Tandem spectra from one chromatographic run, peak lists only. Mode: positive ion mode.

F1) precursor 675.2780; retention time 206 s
111.0840:11 123.0868:10 131.0694:10 137.0615:18 151.0397:92 151.0751:10 152.0812:10 153.0541:15 160.9958:10 170.0502:16 181.0484:86 182.0522:19 199.0633:14 209.1009:10 227.1172:11 234.0671:11 283.1717:11 285.1102:11 299.1252:12 313.0906:100 314.0938:15 331.1516:12 335.1893:10 337.1042:28 343.1025:31 344.1050:11 359.1430:11 365.1324:33 365.1995:19 416.2678:11 448.1941:12 470.5432:11 472.2829:12 509.9709:13 621.1451:13 624.7577:11

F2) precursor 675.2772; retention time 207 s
93.0401:7 123.0471:6 125.0564:7 134.0728:7 137.0600:11 151.0390:100 152.0417:14 163.0744:10 169.0508:20 171.0566:8 181.0497:54 182.0540:8 199.0583:13 253.0799:6 265.0562:6 271.1078:10 276.0967:6 295.0824:9 313.0919:68 313.1472:7 314.0944:15 327.1574:17 328.1599:7 331.1517:9 335.1825:13 337.1010:21 343.0998:26 349.1667:10 354.0170:8 355.7399:7 365.1342:25 365.2021:7 419.2221:6 451.2721:7 492.1738:6 507.7598:6

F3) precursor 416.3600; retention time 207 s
125.0934:52 141.0234:61 155.1096:48 157.0894:57 161.1266:48 181.1193:50 182.8197:48 186.0680:48 191.0175:50 192.0741:48 195.1033:68 199.1369:48 208.1131:68 215.8768:48 221.0813:59 233.0723:95 243.0181:59 243.1204:48 246.0807:55 258.1776:55 259.1688:50 260.1856:100 278.1024:55 280.1952:48 314.1366:48 315.2371:50 316.0848:50 325.6650:57 326.6992:59 327.1917:61 329.1186:52 341.2394:50 357.0949:50 366.8047:66 399.9175:80 402.3107:50

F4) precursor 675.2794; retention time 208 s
101.0592:3 137.0602:12 151.0389:99 152.0424:5 163.0739:3 169.0490:25 177.1158:6 181.0493:4 187.0810:4 203.0701:5 203.1056:4 221.1169:4 277.0696:7 295.0836:10 295.1319:3 313.0922:100 314.0951:12 315.0982:4 327.1127:5 327.1580:14 332.1375:3 337.1051:15 339.2115:4 345.1646:8 365.1353:19 369.1656:6 373.2107:4 435.2739:4 457.2727:4 477.2434:4 484.2270:3 515.7164:4 606.7015:5 615.0604:4 642.1971:4 671.3354:3

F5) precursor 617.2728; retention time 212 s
91.0525:43 155.0848:46 177.1040:41 189.1289:39 191.1467:39 201.0811:41 201.1283:43 209.1469:44 227.1412:39 231.1048:39 240.1350:39 245.0806:46 247.0360:44 261.0830:43 263.0789:48 265.1144:44 265.1418:100 292.1277:56 337.1082:59 357.2039:65 359.6732:48 365.1321:85 367.2237:43 402.1592:54 422.1828:52 442.1588:81 445.9198:41 455.0093:43 466.2360:44 485.1724:46 515.1746:41 600.8584:41 603.2440:43 610.8564:43 614.3110:50 615.7705:56

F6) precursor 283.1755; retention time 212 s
95.0879:5 97.1037:5 105.0309:4 107.0492:100 108.0525:8 109.0635:5 111.1174:5 123.1177:5 125.0946:6 133.0656:9 137.1033:5 139.0400:4 139.1033:4 147.0812:7 147.1156:4 149.0596:5 149.1289:4 154.9957:5 159.1344:5 161.0969:5 165.0684:4 173.0950:4 175.1126:6 177.1305:4 180.1439:4 183.0725:5 189.1270:26 191.0642:5 197.1358:5 211.0704:7 229.2130:7 235.0629:5 247.2454:10 262.0962:5 273.1150:5 281.1400:6

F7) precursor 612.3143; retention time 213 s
98.9753:15 107.0505:44 115.0388:24 131.0853:11 133.0525:31 150.0742:17 173.0553:17 217.0644:13 235.1002:10 277.0860:20 283.1700:100 284.1726:27 295.1059:18 301.1760:22 307.1684:45 308.1703:28 317.1143:16 335.1792:13 339.1235:10 343.1860:26 349.1783:22 353.2169:10 358.1515:10 361.1754:16 362.1838:15 365.1344:14 379.1874:12 380.1902:10 400.1243:10 400.1943:10 421.2192:12 441.1502:19 445.2106:15 463.2336:12 563.3273:10 595.5773:10

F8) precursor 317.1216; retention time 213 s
97.0601:6 98.9746:10 105.0330:46 107.0497:31 111.0420:10 116.9923:6 117.0719:6 121.0672:7 122.0105:7 127.0893:6 133.0654:7 137.0428:7 137.1335:7 144.0665:6 145.0586:8 149.0598:100 150.0598:12 186.9749:8 189.0058:7 202.1051:6 211.1674:6 216.0813:6 223.1080:6 251.0918:13 266.1157:6 267.0935:7 270.0939:8 280.1906:6 291.0424:11 294.0201:6 297.1479:7 298.1941:7 299.1479:17 314.1437:6 315.1314:7 315.1758:14

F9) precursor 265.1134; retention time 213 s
91.0562:11 101.0611:10 102.0449:10 103.0516:19 105.0696:13 109.1021:13 115.0538:27 117.0417:10 117.0699:13 127.0691:10 128.0671:19 128.9858:10 132.0774:12 136.9031:11 145.0647:33 147.1132:10 155.0700:12 157.0295:11 159.0475:11 166.0885:10 167.0662:17 173.0603:55 174.0648:19 190.0611:29 203.0698:15 203.1465:11 205.0862:100 206.0857:18 217.0882:56 219.0932:12 223.0949:16 234.0812:12 235.0980:13 243.1266:11 244.1228:11 250.1205:11

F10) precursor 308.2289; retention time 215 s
94.0622:31 95.0849:40 105.0329:37 107.0455:39 110.0657:31 115.0797:36 122.0597:36 123.0684:49 125.1001:31 127.1117:34 131.0876:40 135.1154:43 136.0758:61 147.0778:40 151.1142:37 162.0900:40 169.0896:36 187.1081:90 189.0714:33 189.1316:33 192.1377:100 193.1254:37 201.1000:37 210.1631:34 214.1595:33 222.0668:36 224.8099:37 231.1445:37 231.1742:63 233.1950:33 234.1858:33 238.0843:33 247.0682:85 265.0852:33 291.1964:54 291.2222:61

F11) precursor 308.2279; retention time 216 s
121.0626:45 122.0603:66 123.0648:100 123.0837:55 124.0681:79 125.0645:60 131.0443:45 133.1099:45 136.0786:47 136.9729:49 142.0807:51 147.0770:57 164.1060:45 169.0845:60 175.1514:45 179.1260:47 181.1246:47 190.1282:43 191.1741:53 193.0978:53 197.0186:53 197.1247:43 213.0902:55 240.0394:45 243.0553:45 247.0709:81 249.1038:43 259.1656:47 263.1627:49 283.0847:45 290.2091:45 291.1205:83 291.2060:45 291.6826:55 293.2093:60 306.0769:45

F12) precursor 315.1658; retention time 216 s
95.0840:8 103.0738:8 105.0328:46 105.0688:16 107.0491:67 108.0518:10 121.0649:13 123.0802:9 128.0594:8 133.0634:59 147.0505:8 148.9565:9 149.0601:100 150.0612:27 155.1021:8 175.1014:8 177.0902:11 179.1100:8 180.1386:8 185.1006:8 191.1088:26 193.1171:8 193.1613:8 195.1810:9 199.0779:8 199.1172:8 200.0751:8 202.0570:10 212.0713:8 245.1490:8 250.1897:8 262.0962:18 280.1485:9 288.0235:8 297.0999:8 298.2044:8

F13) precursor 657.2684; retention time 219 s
107.0510:9 107.0846:6 121.0636:6 133.0634:6 140.0427:8 149.0551:6 149.1338:5 153.0527:7 171.0603:7 181.0499:100 182.0533:14 189.0879:7 199.0574:12 233.1191:5 235.0995:6 240.1319:5 283.0837:9 301.0957:5 321.1467:14 337.0995:5 339.1667:6 343.1027:40 344.1062:16 363.1577:6 364.1592:5 393.2347:5 405.1648:5 415.1386:6 457.3364:5 508.5173:6 508.7774:5 533.1910:5 639.2488:6 654.3854:8 655.3115:6 655.3851:6

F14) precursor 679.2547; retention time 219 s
105.0737:5 146.1021:6 148.0915:5 164.1138:6 166.0860:9 167.0688:7 181.1086:6 227.1233:8 253.0710:6 253.1547:6 292.1753:6 335.1870:7 337.1058:46 338.1035:8 343.2109:6 351.2173:7 353.2281:6 365.1347:100 365.1899:8 366.1357:20 383.2368:6 391.2417:5 426.8939:6 433.7900:6 448.4720:6 481.9458:5 494.3199:6 509.2708:6 526.9655:6 530.9117:6 555.3102:6 588.6975:5 641.2803:5 643.1546:5 658.3448:6 677.3630:6

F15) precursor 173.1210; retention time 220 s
92.0588:6 93.0688:5 94.0747:6 95.0869:16 96.0909:6 99.0437:11 101.0591:7 105.0350:6 109.0647:17 109.1014:36 111.0441:5 113.0602:5 113.1052:6 117.0740:6 119.0874:9 127.1170:10 128.0662:5 130.0425:6 132.0043:5 132.0614:8 134.9883:5 135.0800:5 137.0986:30 138.0961:12 145.0658:6 151.0776:7 154.9561:5 155.0006:5 155.0612:5 155.1067:100 156.1117:22 171.1070:8

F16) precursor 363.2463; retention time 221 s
105.0655:27 106.0358:38 107.0891:33 109.1041:27 119.0507:29 124.0814:29 145.0179:28 163.0742:100 164.0777:73 165.0754:29 167.0619:27 167.0842:30 189.0441:32 195.0992:37 205.0781:33 206.0930:35 207.0994:29 217.1411:34 218.1525:30 221.1138:65 224.1070:28 232.0881:29 243.1049:30 244.1041:27 264.2895:32 265.1441:33 279.1909:27 287.1334:27 302.1140:29 313.1198:29 329.1101:28 333.1340:28 334.1368:29 345.2170:37 349.1333:28 361.1588:33

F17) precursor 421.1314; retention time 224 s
123.1199:6 133.0870:12 138.0665:6 142.1211:6 143.1088:6 145.0299:5 167.0791:6 171.1357:5 173.1103:5 190.0578:10 203.0757:6 209.1153:6 216.0989:8 220.0833:6 222.0569:100 223.0617:17 233.0736:5 236.0853:8 237.0641:6 240.0663:19 254.1141:5 283.0245:6 285.1525:7 285.1760:5 291.1329:6 302.0622:5 311.1064:6 320.6613:6 330.1800:5 331.1541:6 349.1259:6 360.0806:5 403.2686:5 413.7566:9 417.1486:6 419.2353:14

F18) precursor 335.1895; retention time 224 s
105.0330:57 106.0386:100 115.0840:47 120.0790:40 132.0843:51 139.1127:43 147.0843:45 149.0620:87 150.0630:53 151.0634:55 157.0869:49 173.1312:45 175.9497:40 188.9813:49 223.1437:51 226.0488:45 232.0942:45 234.1159:49 236.0211:45 237.0608:53 237.1679:43 238.0966:49 241.1096:49 249.0369:40 254.0951:49 256.0702:49 281.1407:49 287.0728:43 295.0882:47 301.0609:47 302.0415:47 317.2147:45 318.2129:49 333.1128:43 333.1700:51 333.2158:51

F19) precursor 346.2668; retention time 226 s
105.0321:8 107.0866:12 109.1021:12 111.0797:14 123.0802:17 127.1097:13 147.0096:9 151.1558:8 153.1325:9 159.1203:8 163.0754:44 164.0768:17 169.1206:8 189.1329:9 193.1554:12 205.1265:10 209.1512:16 211.1711:85 212.1723:10 223.1309:12 235.2056:15 239.1768:16 257.1892:10 273.1807:9 275.2004:16 291.1927:10 293.2103:42 294.2149:13 309.1644:9 309.2019:18 310.2389:38 311.1864:14 311.2225:100 312.2276:31 327.1845:8 338.1722:8

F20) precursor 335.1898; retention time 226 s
95.0821:40 105.0329:42 135.0438:48 149.0609:100 150.0640:94 151.0654:38 172.0759:42 179.1073:40 180.0799:50 182.1321:38 189.1316:40 191.9805:38 219.1037:48 223.1644:52 229.0690:50 233.1616:54 238.0904:66 243.1793:38 247.0985:42 261.0543:38 273.1643:46 275.1560:38 281.1745:38 288.1653:40 291.2184:38 293.1514:38 296.2266:40 297.1753:42 300.1474:40 300.2887:58 305.1628:46 318.0462:42 323.1047:44 333.1237:42 333.1802:48

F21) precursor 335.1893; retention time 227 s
99.0465:39 105.0329:63 106.0362:40 109.0989:40 112.9884:33 119.0832:37 137.0939:40 142.0736:42 149.0414:37 149.0586:39 150.0638:97 159.1193:40 175.0277:42 182.1240:46 189.1452:39 200.0750:42 201.0944:33 210.1112:35 239.0178:33 249.0839:35 275.1658:44 277.1349:37 280.2350:40 298.1734:37 318.2163:35 320.2263:33 333.1726:100 333.2433:33

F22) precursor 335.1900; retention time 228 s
96.9386:50 105.0306:34 123.0757:46 139.0704:38 148.1229:40 149.0602:100 151.0653:46 163.0746:38 165.0855:46 166.9299:42 174.0636:40 175.0803:54 189.0877:40 197.1162:42 202.1077:40 207.1045:46 209.1123:36 213.1319:44 214.1274:44 221.0752:42 223.0782:38 244.0325:46 250.1927:44 267.0074:40 271.1698:58 274.1080:38 276.1461:50 277.1377:40 290.0819:44 296.0280:38 299.2072:42 318.1772:76 328.6749:40 332.2205:38 333.1651:80 333.2039:34

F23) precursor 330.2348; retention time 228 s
95.0898:7 99.0801:6 105.0327:31 105.0675:6 125.0983:8 126.0536:7 129.0648:7 137.0566:6 138.1294:8 149.0599:100 165.1238:6 167.0783:6 173.1154:6 179.0806:6 184.0663:7 202.1417:6 203.1889:6 209.1178:24 213.0378:7 217.1551:6 230.1444:8 256.9903:6 259.1686:12 259.2135:6 262.1314:7 273.1214:6 277.1779:18 279.2273:6 282.0818:7 285.1120:7 295.1879:41 296.1939:14 297.1941:7 303.1237:6 321.1703:6 325.0874:6

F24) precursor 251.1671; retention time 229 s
94.0688:22 97.9926:22 105.0675:25 121.0669:22 123.0404:28 149.0098:22 158.0975:28 167.0712:45 170.9560:24 174.0583:27 189.1642:25 192.0464:21 195.0808:29 198.0383:21 202.9225:26 209.0978:25 216.0372:22 229.0898:30 232.0848:24 233.1509:33 248.0117:22 249.1453:100

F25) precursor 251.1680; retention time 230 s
95.0480:26 125.9888:26 131.0829:31 135.1222:32 147.1155:26 148.0527:34 153.0929:25 160.1114:26 176.0629:25 199.0609:24 208.1415:34 209.1726:26 215.0156:29 223.1315:30 232.0705:44 233.1075:24 233.1536:45 235.1594:28 236.1094:29 237.0666:28 241.1309:28 247.7456:31 249.1517:100

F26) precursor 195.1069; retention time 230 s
97.0639:6 105.0339:100 105.0709:5 106.0363:17 107.0474:8 115.0519:7 116.0607:6 119.0853:6 123.0434:12 124.0835:7 133.1022:14 135.1162:17 136.1201:6 137.0993:7 138.0453:7 139.0047:6 139.0516:12 147.1155:12 166.1268:8 172.0783:9 175.1065:6 175.1503:11 176.1447:7 177.0940:5 178.0975:16 179.1125:6 193.0948:8 193.1418:5 193.1608:17

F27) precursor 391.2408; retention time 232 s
107.0845:10 111.0887:8 112.9926:7 135.0598:10 144.1070:8 149.0202:17 149.0972:8 157.0872:23 165.0947:11 173.1389:8 179.0034:8 189.1068:14 217.1412:25 227.1246:7 231.1185:19 233.0734:9 240.1132:8 241.2051:7 245.1400:17 262.0927:7 262.1185:8 269.1438:8 277.1514:7 293.2057:10 298.9806:7 314.7851:7 327.1483:7 333.2250:8 355.2134:58 355.2636:9 356.2145:19 357.1998:8 373.2216:100 374.2253:15 376.2221:8 389.2096:8

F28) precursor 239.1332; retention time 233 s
95.0859:2 97.1011:2 99.0445:2 105.0335:60 106.0364:5 110.0427:2 128.9632:2 131.0898:2 145.0681:2 147.0191:2 157.1017:2 160.1215:2 163.0763:100 164.0784:14 165.0844:3 166.0873:2 175.0856:2 175.1487:2 182.0918:2 195.1392:2 196.0235:2 200.0862:2 210.9535:2

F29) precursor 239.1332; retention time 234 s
105.0335:69 106.0371:7 133.0617:2 147.0818:3 157.0993:2 162.9263:2 163.0758:100 164.0790:21 165.0855:2 181.1192:2 182.1213:2 197.0129:2 201.0972:2 207.0502:2 217.1053:2 220.0979:2 221.1505:2 224.0741:2 224.1426:2 228.1130:2 236.1982:2 237.1402:2

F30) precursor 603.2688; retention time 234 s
99.0445:5 108.0599:6 115.0925:6 123.1154:5 125.0608:5 133.1009:5 141.1036:6 142.9375:6 167.1098:5 174.1109:6 201.0267:5 211.1500:5 214.9954:5 227.1321:6 249.0933:5 261.1097:20 262.1064:9 268.0717:6 268.1238:6 269.0557:5 278.0890:6 343.1960:5 357.7074:6 365.1348:100 366.1361:16 367.1411:7 371.2426:5 393.1472:5 409.2392:6 449.2552:6 482.3122:6 485.2597:5 507.3206:8 520.9759:5 533.6636:5 587.3146:6

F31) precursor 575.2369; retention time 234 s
97.0620:8 105.0675:6 123.0823:7 126.0983:8 142.0760:7 161.0538:6 180.0825:6 197.1022:7 203.0331:8 204.1338:9 229.1231:8 246.1523:10 260.1074:7 261.1123:29 262.1122:10 269.0818:7 302.0586:7 320.9317:6 323.2225:6 331.1089:7 335.1786:7 337.1028:100 337.1889:6 338.0734:6 338.1071:34 340.1237:7 365.1296:14 395.0763:6 412.1201:6 455.1617:7 501.3019:6 519.3480:6 530.3343:6 541.1581:7 556.6882:9 564.6491:7

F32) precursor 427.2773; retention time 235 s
127.0063:69 130.0765:81 131.0511:69 145.0992:78 150.0480:66 157.0170:62 158.0901:84 173.1049:75 197.1497:62 208.1416:69 209.1144:72 211.1297:72 214.0189:69 219.0902:72 225.1796:66 233.0825:69 233.1190:78 241.1217:66 249.1466:62 255.1260:69 259.1303:66 271.1698:62 278.0558:62 284.1594:75 295.1837:100 324.1364:94 326.2104:75 367.0672:62 372.1088:69 373.2027:66 375.2223:62 384.1989:62 384.2491:62 393.2247:84 408.0816:66 425.2513:84

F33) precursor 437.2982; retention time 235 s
105.0349:22 105.0655:23 121.1029:20 141.1154:21 157.0718:25 165.0855:24 182.1213:24 184.2363:19 219.1285:19 221.1521:21 225.0931:28 225.1229:20 227.1261:21 229.1381:20 235.0536:23 238.1148:20 239.1499:23 252.0769:23 265.1790:23 266.9855:25 289.0264:19 305.0931:20 311.1202:22 320.0845:20 332.0937:28 339.2075:19 370.2816:22 377.1880:22 379.1119:21 385.2397:19 391.8590:24 417.2741:45 418.1600:21 435.1891:28 435.2404:100 435.2668:70

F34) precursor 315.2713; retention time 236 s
95.0510:1 97.0052:1 97.0659:1 105.0334:5 106.0399:2 113.0962:1 129.0874:1 137.0473:1 137.0962:2 145.0825:1 149.0600:33 150.0623:4 151.0971:1 153.1299:1 155.1433:2 156.0991:2 165.0779:1 182.2260:1 195.1782:1 197.0799:1 201.1000:1 210.1573:2 211.1008:1 212.2013:100 213.2038:19 214.2069:4 224.1188:2 236.8954:1 237.1464:2 239.0608:1 250.1110:1 261.0927:2 297.1465:1 297.2505:1 313.1083:1 313.1630:2

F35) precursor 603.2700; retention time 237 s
97.0659:5 144.1022:5 156.0692:6 161.0765:6 167.1047:5 172.1045:6 179.0381:6 223.0455:6 232.0910:5 249.0744:5 250.1613:5 261.1094:37 262.1129:7 263.1045:5 268.1551:6 276.1560:5 279.1078:7 290.1700:6 319.1817:7 324.1525:5 324.1811:5 350.1443:5 363.1716:6 364.2386:7 365.1354:100 365.1856:10 366.1373:37 367.1794:6 483.0810:6 486.1623:6 548.6022:6 548.9702:5 572.5856:8 585.5128:5 587.2026:6 597.6895:6

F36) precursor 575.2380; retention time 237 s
142.9993:5 145.0657:5 160.9888:4 163.0152:4 183.1046:5 186.0245:4 190.1062:5 197.0185:9 215.0151:4 233.0067:4 238.0750:4 246.0837:5 258.0943:5 261.1110:57 262.1128:8 269.0752:6 277.0730:5 277.9828:4 280.1151:5 301.1677:5 317.0575:5 337.1045:100 337.1944:5 337.7334:5 338.1044:19 340.0680:8 351.6714:7 355.1437:5 358.0805:8 373.0107:4 399.0669:5 403.1164:4 406.7011:6 537.3502:4 556.7211:4 573.3137:5

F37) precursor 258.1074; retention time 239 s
96.0869:1 105.0335:42 106.0373:7 112.9940:2 116.8395:1 117.0913:2 123.0502:1 127.0735:1 128.0660:1 134.0542:1 144.0234:1 155.0846:1 160.9894:4 163.0338:1 163.0751:100 164.0795:15 165.0790:4 179.0014:4 179.1151:1 185.1305:1 185.9430:1 190.9980:1 192.1786:1 197.0107:5 202.0030:1 209.0661:1 211.0227:1 215.0255:3 229.0748:1 230.0749:1 239.1284:38 240.1311:14 240.1685:1 241.1332:4 241.1617:1 256.2654:1

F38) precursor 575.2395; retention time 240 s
104.0529:4 127.0757:3 128.0660:4 158.1075:4 161.0923:4 178.9992:4 215.0214:7 228.1729:4 237.0727:3 261.1099:42 262.1150:5 293.0523:4 317.2166:4 325.2055:3 337.1043:100 338.1084:22 338.1997:4 339.1118:10 341.1324:4 354.2223:4 363.1751:3 365.1420:3 381.0402:4 408.1696:5 417.1398:4 436.9423:4 453.2164:4 455.2419:4 459.7838:3 467.3221:4 475.1687:4 501.3126:5 519.3506:4 530.9933:4 546.8103:4 557.2368:4

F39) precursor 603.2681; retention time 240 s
114.0899:5 141.0917:4 160.9905:4 162.0645:5 162.2113:4 167.0865:4 177.0191:4 179.0024:4 187.1025:4 189.0657:4 208.1501:4 209.1499:4 215.0214:8 220.1773:4 246.2363:4 259.0437:4 261.1100:28 263.1113:5 337.0904:4 348.9360:4 363.1756:5 365.1351:100 365.1955:6 366.1388:34 367.1355:7 395.1639:4 413.1576:5 440.6698:5 444.7612:4 482.1764:5 548.7927:4 551.3014:6 590.6810:5 591.5366:5 601.2520:5 601.5937:5

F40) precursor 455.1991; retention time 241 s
99.0445:13 114.1070:13 143.1086:14 179.0034:14 182.1024:14 198.0831:12 213.0435:14 215.0169:19 219.1225:14 243.0613:30 244.0635:13 245.0398:12 258.2060:13 261.1091:26 267.1554:13 275.0864:12 277.1364:12 285.0682:13 286.1166:13 311.1481:13 323.0873:18 324.1917:12 333.1669:14 335.2205:12 344.1652:12 387.2238:12 393.1746:12 429.1805:13 435.6841:15 437.2583:15 437.3192:13 446.1545:15 446.2679:14 452.2685:23 453.2079:100 453.2530:31

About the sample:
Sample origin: Homo sapiens
Instrument: maXis
Preparation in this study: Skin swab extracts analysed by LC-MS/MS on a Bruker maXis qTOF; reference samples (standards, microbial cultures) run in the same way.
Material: skin swab
Data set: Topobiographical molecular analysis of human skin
